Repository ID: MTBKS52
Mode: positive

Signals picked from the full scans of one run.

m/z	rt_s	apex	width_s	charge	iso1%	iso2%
932.764	1067	1.6e1	4	-	-	-
649.642	1067	4.3e1	14	-	-	-
441.302	1067	4.1e1	5	-	-	-
326.882	1067	2.4e1	4	-	-	-
553.550	1068	3.5e1	6	-	-	-
197.977	1068	2.1e1	3	-	-	-
661.628	1068	4.4e1	2	-	-	-
261.875	1069	5.1e1	2	-	-	-
101.507	1069	4.4e1	2	-	-	-
313.905	1070	4.2e1	3	-	-	-
201.978	1070	3.5e1	3	-	-	-
240.889	1070	5.0e1	6	-	-	-
479.711	1070	3.5e1	4	-	-	-
178.994	1070	3.3e1	4	-	-	-
215.892	1070	2.6e1	4	-	-	-
487.726	1070	2.1e1	4	-	-	-
374.780	1071	2.6e1	3	-	-	-
224.988	1071	2.5e1	4	-	-	-
475.720	1071	2.5e1	3	-	-	-
359.805	1071	1.8e1	2	-	-	-
459.730	1072	1.8e1	6	-	-	-
139.467	1072	1.4e1	2	-	-	-
127.968	1072	1.3e1	2	-	-	-
249.908	1073	2.8e1	4	-	-	-
558.673	1073	2.7e1	5	-	-	-
108.961	1073	2.4e1	8	-	-	-
211.896	1073	1.7e1	4	-	-	-
218.861	1073	1.0e1	3	-	-	-
354.833	1073	5.3e1	4	-	-	-
312.808	1073	4.3e1	3	-	-	-
412.739	1073	3.6e1	3	-	-	-
214.891	1073	3.0e1	5	-	-	-
525.686	1073	3.0e1	3	-	-	-
394.755	1073	2.7e1	4	-	-	-
283.916	1073	2.5e1	3	-	-	-
315.821	1073	2.3e1	4	-	-	-
125.966	1073	2.2e1	5	-	-	-
343.807	1073	2.1e1	5	-	-	-
513.664	1073	1.9e1	3	-	-	-
348.790	1073	1.7e1	5	-	-	-
436.687	1073	9.1e0	4	-	-	-
131.931	1074	4.6e1	4	-	-	-
212.883	1074	3.6e1	5	-	-	-
217.867	1074	3.4e1	2	-	-	-
133.930	1074	2.0e1	4	-	-	-
446.715	1074	3.0e1	4	-	-	-
276.884	1074	1.7e1	7	-	-	-
124.959	1075	2.1e1	6	-	-	-
421.792	1075	1.7e1	4	-	-	-
294.867	1075	1.0e1	3	-	-	-
117.938	1075	2.1e1	6	-	-	-
176.969	1075	1.9e1	5	-	-	-
325.837	1075	1.4e1	4	-	-	-
453.782	1076	4.7e1	4	-	-	-
142.962	1076	4.7e1	6	-	-	-
143.963	1076	3.3e1	5	-	-	-
304.892	1076	3.2e1	2	-	-	-
299.900	1076	2.9e1	5	-	-	-
363.795	1076	2.7e1	3	-	-	-
139.989	1076	2.7e1	5	-	-	-
108.966	1076	1.6e1	7	-	-	-
178.996	1076	1.2e1	3	-	-	-
127.453	1076	1.1e1	3	-	-	-
156.971	1076	5.2e1	10	-	-	-
149.954	1076	5.1e1	6	-	-	-
408.787	1076	3.0e1	7	-	-	-
109.021	1076	1.7e1	12	-	-	-
130.009	1076	1.1e1	5	-	-	-
122.969	1076	1.0e1	3	-	-	-
145.931	1077	4.0e1	22	-	-	-
127.456	1077	1.5e1	11	-	-	-
145.987	1077	1.1e1	4	-	-	-
110.520	1077	3.3e1	10	-	-	-
137.988	1077	2.4e1	5	-	-	-
405.794	1077	2.3e1	2	-	-	-
127.968	1077	2.2e1	3	-	-	-
195.993	1077	1.1e1	5	-	-	-
414.751	1078	4.3e1	4	-	-	-
451.798	1078	2.1e1	6	-	-	-
153.952	1078	1.5e1	3	-	-	-
136.461	1078	1.4e1	13	-	-	-
125.468	1078	1.3e1	4	-	-	-
148.967	1078	1.2e1	7	-	-	-
166.445	1078	9.1e0	4	-	-	-
338.842	1078	4.9e1	9	-	-	-
350.870	1078	3.1e1	3	-	-	-
117.941	1078	3.1e1	4	-	-	-
455.774	1078	3.0e1	5	-	-	-
507.736	1078	1.2e1	2	-	-	-
284.357	1078	1.1e1	5	-	-	-
210.921	1079	5.0e1	4	-	-	-
236.948	1079	3.7e1	8	-	-	-
144.986	1079	2.9e1	7	-	-	-
146.974	1079	2.3e1	7	-	-	-
174.949	1079	9.1e0	4	-	-	-
309.840	1079	3.1e1	7	-	-	-
351.871	1079	2.0e1	5	-	-	-
129.953	1079	1.5e1	6	-	-	-
100.017	1079	1.1e1	5	-	-	-
583.700	1079	1.0e1	4	-	-	-
